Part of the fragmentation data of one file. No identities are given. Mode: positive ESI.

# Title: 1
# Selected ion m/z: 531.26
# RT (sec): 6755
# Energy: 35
#m/z (Th)	rel_int %
157.01	3
171.00	3
186.98	4
199.05	8
205.01	7
211.18	3
217.06	3
220.11	35
235.15	100
237.14	8
243.11	36
245.10	3
247.07	3
261.02	17
277.11	5
279.13	10
306.97	53
396.09	3
397.23	41
411.27	97
470.19	3
471.20	15

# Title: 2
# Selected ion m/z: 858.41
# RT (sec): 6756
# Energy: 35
#m/z (Th)	rel_int %
375.96	6
376.56	5
443.15	22
443.76	16
531.32	12
532.41	7
572.30	5
612.71	5
619.19	5
650.21	87
650.82	100
652.21	6
724.15	5
735.52	6
769.19	54
770.29	43
795.00	5
839.67	6
840.36	5
841.84	5
842.49	5
846.39	9

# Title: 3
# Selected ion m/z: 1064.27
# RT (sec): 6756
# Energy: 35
#m/z (Th)	rel_int %
515.33	19
610.70	19
699.90	10
795.66	11
811.12	13
831.46	55
848.90	15
854.02	12
896.32	73
919.46	17
921.89	16
929.94	32
936.07	26
940.39	9
973.09	46
974.92	10
985.13	21
991.38	13
995.60	23
1000.79	16
1045.51	70
1048.86	100

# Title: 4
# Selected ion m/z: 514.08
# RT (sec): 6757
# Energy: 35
#m/z (Th)	rel_int %
206.01	25
246.02	9
248.02	33
259.96	19
261.93	18
273.99	51
286.19	10
290.17	9
303.97	32
316.05	11
320.02	10
334.06	31
379.94	100
382.11	10
453.33	73
454.23	19
455.76	13
468.15	24
469.44	9
471.09	11
485.82	12
495.49	11

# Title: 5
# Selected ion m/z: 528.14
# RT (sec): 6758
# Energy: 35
#m/z (Th)	rel_int %
229.78	7
250.07	3
259.89	13
274.05	4
303.99	4
309.80	2
324.29	9
334.01	23
362.10	8
364.20	3
381.89	6
383.85	11
393.98	100
415.22	6
437.91	5
460.20	4
467.71	30
468.32	95
483.85	3
484.92	7
485.81	7
510.53	3

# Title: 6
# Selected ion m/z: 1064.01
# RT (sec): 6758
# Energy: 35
#m/z (Th)	rel_int %
633.17	14
649.06	66
677.24	32
703.49	46
760.54	36
835.48	33
860.63	17
898.93	16
905.28	21
906.71	25
928.65	33
929.25	19
935.54	31
938.22	47
988.72	100
995.26	56
996.33	23
1003.02	46
1044.85	19
1048.16	68
1051.51	48
1055.67	23

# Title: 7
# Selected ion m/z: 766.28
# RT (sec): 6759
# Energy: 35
#m/z (Th)	rel_int %
274.00	17
277.84	11
303.91	8
322.12	11
333.87	9
352.21	19
394.03	10
420.15	35
438.11	24
467.52	8
468.17	40
470.26	17
485.13	8
485.90	23
488.05	14
497.75	9
498.40	11
527.99	22
554.24	62
602.08	19
603.98	27
632.19	100

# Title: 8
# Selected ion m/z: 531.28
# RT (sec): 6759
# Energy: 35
#m/z (Th)	rel_int %
157.10	4
171.08	4
187.00	4
199.10	8
205.11	8
217.00	5
220.13	36
229.13	3
235.20	100
237.19	9
243.07	37
245.03	4
247.08	4
261.05	16
277.13	6
279.03	11
307.14	57
397.21	43
411.24	100
468.11	3
470.35	5
471.25	18

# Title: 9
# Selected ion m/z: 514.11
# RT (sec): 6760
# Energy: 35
#m/z (Th)	rel_int %
185.08	9
199.83	9
206.02	22
223.53	7
248.13	26
259.97	11
262.10	6
273.90	27
290.06	21
302.06	7
304.05	22
313.99	6
334.12	40
379.79	100
438.07	8
446.72	15
452.75	13
453.36	58
469.11	6
470.61	33
471.86	8
495.47	9

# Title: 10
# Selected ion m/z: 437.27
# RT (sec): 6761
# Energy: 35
#m/z (Th)	rel_int %
243.03	3
303.11	100
304.10	4
369.34	2
377.24	3

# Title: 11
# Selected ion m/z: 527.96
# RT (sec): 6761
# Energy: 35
#m/z (Th)	rel_int %
229.80	2
260.05	4
304.10	2
324.10	4
334.07	6
362.01	3
364.08	3
382.06	4
384.09	4
392.98	3
394.02	45
407.94	3
460.25	2
468.21	100
484.38	2
484.99	4
485.72	6

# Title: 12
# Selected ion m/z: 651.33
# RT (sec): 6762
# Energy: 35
#m/z (Th)	rel_int %
242.48	5
279.37	4
307.06	12
308.91	14
310.01	4
318.77	5
375.99	12
376.83	9
385.46	14
386.21	6
397.30	4
415.32	8
439.41	6
443.03	45
443.79	100
501.07	10
517.22	8
531.26	46
532.35	28
587.80	8
632.78	6
633.62	6

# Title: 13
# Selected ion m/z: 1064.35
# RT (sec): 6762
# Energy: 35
#m/z (Th)	rel_int %
500.58	57
521.35	20
562.65	39
566.83	20
648.82	49
693.69	27
730.57	25
816.22	58
821.91	36
833.15	38
886.31	21
902.90	58
913.40	55
914.18	35
931.62	100
935.99	44
952.56	57
978.69	43
993.17	48
1003.14	33
1028.20	53
1046.02	25

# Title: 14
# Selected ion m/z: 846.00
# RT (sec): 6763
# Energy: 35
#m/z (Th)	rel_int %
279.14	9
289.97	8
357.45	8
361.46	8
508.58	12
566.24	9
574.26	8
616.50	7
679.23	8
684.32	27
705.51	11
712.33	8
732.32	11
734.09	10
763.29	9
767.67	22
784.69	13
801.60	10
804.11	30
827.17	64
828.55	100
831.01	37

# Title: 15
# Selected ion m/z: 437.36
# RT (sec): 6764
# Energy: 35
#m/z (Th)	rel_int %
303.09	100
304.23	6
369.89	4
377.23	3

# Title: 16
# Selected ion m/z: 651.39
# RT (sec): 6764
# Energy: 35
#m/z (Th)	rel_int %
307.20	6
309.19	22
310.16	6
318.01	6
349.07	5
376.03	15
376.90	30
385.24	8
386.13	7
397.06	7
411.34	4
415.33	7
416.31	6
435.27	3
443.23	69
443.98	100
500.89	3
501.81	6
531.26	57
532.25	28
575.13	3
583.32	4

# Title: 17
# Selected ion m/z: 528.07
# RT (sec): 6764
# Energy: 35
#m/z (Th)	rel_int %
229.96	3
250.03	3
259.92	6
274.07	3
304.07	3
324.24	2
333.91	10
362.04	5
363.94	5
382.00	5
384.13	7
392.06	3
393.38	7
394.09	61
408.16	3
460.98	3
468.11	100
485.35	6
485.97	3

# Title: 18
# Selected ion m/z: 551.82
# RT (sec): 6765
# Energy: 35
#m/z (Th)	rel_int %
253.43	21
318.06	26
394.06	51
416.13	28
417.90	68
423.30	22
434.31	43
469.80	35
475.19	40
476.43	39
484.36	77
490.22	76
491.25	29
495.30	44
507.38	42
508.33	52
509.05	100
523.55	24
533.47	51
534.35	52
542.40	32
550.26	23

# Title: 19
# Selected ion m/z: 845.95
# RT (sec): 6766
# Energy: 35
#m/z (Th)	rel_int %
353.06	32
455.50	34
476.56	34
542.53	32
557.06	57
648.79	55
670.10	37
696.42	81
699.88	45
722.55	88
725.86	37
731.00	40
734.49	51
763.44	66
781.78	68
801.42	76
807.54	64
817.21	40
827.25	100
827.96	66
828.81	59
836.48	65

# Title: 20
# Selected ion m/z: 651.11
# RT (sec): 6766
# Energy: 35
#m/z (Th)	rel_int %
242.00	5
307.14	4
309.28	14
318.54	3
352.18	5
375.28	3
376.41	23
385.01	6
385.96	5
411.39	3
415.28	5
434.03	4
438.27	6
443.24	100
501.14	7
504.45	3
506.36	2
516.09	4
517.03	3
531.19	36
532.40	16
639.04	3

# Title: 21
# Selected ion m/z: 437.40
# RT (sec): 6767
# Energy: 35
#m/z (Th)	rel_int %
243.13	3
303.17	100
304.24	9
369.76	4
377.29	4

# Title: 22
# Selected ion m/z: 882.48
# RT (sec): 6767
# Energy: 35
#m/z (Th)	rel_int %
273.98	11
393.97	11
420.19	10
438.16	17
467.50	15
468.14	100
470.11	12
485.38	10
486.07	14
528.12	22
554.11	27
586.17	11
602.01	13
604.10	27
614.06	30
644.25	9
660.17	9
670.30	9
676.19	10
704.12	11
747.63	25
748.29	98

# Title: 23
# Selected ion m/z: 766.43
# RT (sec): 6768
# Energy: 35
#m/z (Th)	rel_int %
248.04	9
274.04	18
321.99	9
334.11	11
351.46	7
352.09	20
369.93	7
394.07	12
412.17	9
420.12	24
438.28	23
467.95	55
470.18	9
485.98	28
488.04	17
498.24	25
528.04	26
554.14	86
588.36	7
602.10	18
604.08	19
632.18	100

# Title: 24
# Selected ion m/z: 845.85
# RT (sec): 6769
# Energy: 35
#m/z (Th)	rel_int %
508.62	29
549.21	25
579.96	31
635.48	45
658.48	51
674.58	29
677.41	43
712.22	64
729.29	26
731.08	56
753.62	25
755.03	57
756.37	38
778.73	48
783.64	29
801.13	28
802.02	23
827.62	28
828.66	71
833.27	40
839.69	22
845.80	100

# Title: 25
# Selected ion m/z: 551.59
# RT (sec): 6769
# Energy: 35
#m/z (Th)	rel_int %
298.34	52
319.01	30
362.94	35
366.19	30
387.11	20
394.52	24
400.16	22
415.30	22
417.22	42
418.00	38
463.21	22
471.15	28
484.25	27
489.35	53
490.32	100
495.13	29
507.06	41
508.22	40
533.47	45
534.30	56
537.08	29
551.92	52

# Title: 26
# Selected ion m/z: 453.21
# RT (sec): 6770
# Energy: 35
#m/z (Th)	rel_int %
265.27	12
277.09	16
318.47	48
319.14	35
335.30	16
339.95	13
371.21	16
379.04	25
380.31	20
384.92	40
385.77	47
386.48	42
394.86	45
396.33	100
397.24	47
408.99	32
427.90	15
429.40	17
433.52	20
435.06	59
444.60	16
453.36	22

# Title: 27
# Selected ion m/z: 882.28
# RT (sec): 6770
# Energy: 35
#m/z (Th)	rel_int %
274.10	9
333.98	8
394.11	6
420.27	6
438.12	14
468.11	100
469.11	6
470.21	9
485.67	20
528.11	12
554.26	17
586.26	9
601.92	9
604.11	18
614.41	19
657.19	6
670.31	6
676.18	8
704.17	7
718.14	6
747.47	11
748.15	81

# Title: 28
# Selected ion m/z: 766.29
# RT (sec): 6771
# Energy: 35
#m/z (Th)	rel_int %
247.92	12
274.10	14
278.23	14
303.97	7
351.67	19
393.54	8
394.14	8
412.11	8
420.08	35
438.19	18
468.05	42
470.10	17
486.07	18
488.23	12
498.09	18
528.07	16
554.15	61
602.13	12
604.10	26
631.17	9
632.29	100
693.83	11

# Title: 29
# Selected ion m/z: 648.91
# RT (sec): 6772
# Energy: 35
#m/z (Th)	rel_int %
307.64	6
374.67	13
383.69	10
415.11	19
426.86	4
432.52	7
436.22	7
441.61	100
471.86	4
495.96	5
499.59	30
505.07	4
514.10	16
515.04	6
522.05	5
531.41	11
573.09	4
576.64	4
581.39	7
592.06	4
604.50	5
630.89	6

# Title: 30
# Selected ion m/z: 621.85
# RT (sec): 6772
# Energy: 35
#m/z (Th)	rel_int %
345.33	33
448.81	34
475.07	42
486.80	37
487.82	44
504.92	56
506.57	58
522.09	32
538.01	37
549.54	29
550.90	39
555.23	60
557.23	37
577.19	32
578.16	49
579.53	49
580.14	36
594.67	47
596.42	30
603.13	47
604.21	100
621.74	59
